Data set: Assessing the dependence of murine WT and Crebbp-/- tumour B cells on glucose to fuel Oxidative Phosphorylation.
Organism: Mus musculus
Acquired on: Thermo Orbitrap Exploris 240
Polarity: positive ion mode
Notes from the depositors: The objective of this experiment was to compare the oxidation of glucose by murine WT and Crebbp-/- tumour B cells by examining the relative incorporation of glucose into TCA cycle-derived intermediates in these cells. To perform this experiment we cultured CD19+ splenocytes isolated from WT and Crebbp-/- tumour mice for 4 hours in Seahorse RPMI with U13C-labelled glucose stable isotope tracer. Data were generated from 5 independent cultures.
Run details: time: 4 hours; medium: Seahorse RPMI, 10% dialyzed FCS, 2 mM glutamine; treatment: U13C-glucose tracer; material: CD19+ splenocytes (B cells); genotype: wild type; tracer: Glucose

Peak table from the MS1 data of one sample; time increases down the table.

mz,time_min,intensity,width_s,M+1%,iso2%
123.040,16.24,1.8e5,50,-,-
296.926,16.24,1.4e5,155,-,-
709.935,16.24,4.3e4,12,-,-
186.944,16.25,9.5e4,69,-,-
194.085,16.30,9.6e5,9,-,-
212.112,16.30,4.2e4,8,-,-
354.036,16.32,6.2e4,90,-,-
220.920,16.34,4.2e4,80,-,-
238.898,16.34,4.1e4,23,-,-
118.086,16.37,6.1e5,13,-,-
212.088,16.37,3.0e5,50,-,-
142.948,16.37,9.1e4,71,-,-
112.087,16.39,9.4e5,14,-,-
92.071,16.39,5.3e4,134,-,-
263.146,16.40,3.0e5,202,-,-
474.234,16.40,6.0e4,97,-,-
183.102,16.42,4.5e4,39,-,-
231.134,16.45,7.0e4,191,-,-
212.109,16.45,4.8e4,5,-,-
340.916,16.45,4.6e4,78,-,-
339.621,16.47,9.3e4,84,-,-
212.105,16.50,1.0e5,15,-,-
219.983,16.50,5.8e4,109,-,-
212.053,16.50,5.5e4,13,-,-
120.972,16.55,5.5e4,85,-,-
252.049,16.55,5.2e4,10,-,-
162.929,16.57,1.5e5,200,-,-
289.140,16.57,4.2e4,55,-,-
118.086,16.58,6.1e5,11,-,-
407.187,16.58,8.0e4,21,-,-
128.071,16.58,6.2e4,71,-,-
106.086,16.58,4.6e4,220,-,-
158.081,16.58,4.4e4,71,-,-
272.113,16.58,4.1e4,41,-,-
212.100,16.60,5.3e5,8,-,-
212.103,16.60,2.7e5,6,-,-
343.666,16.61,4.4e4,109,-,-
212.139,16.63,5.4e4,16,-,-
658.249,16.63,4.5e4,65,-,-
418.893,16.63,4.3e4,93,-,-
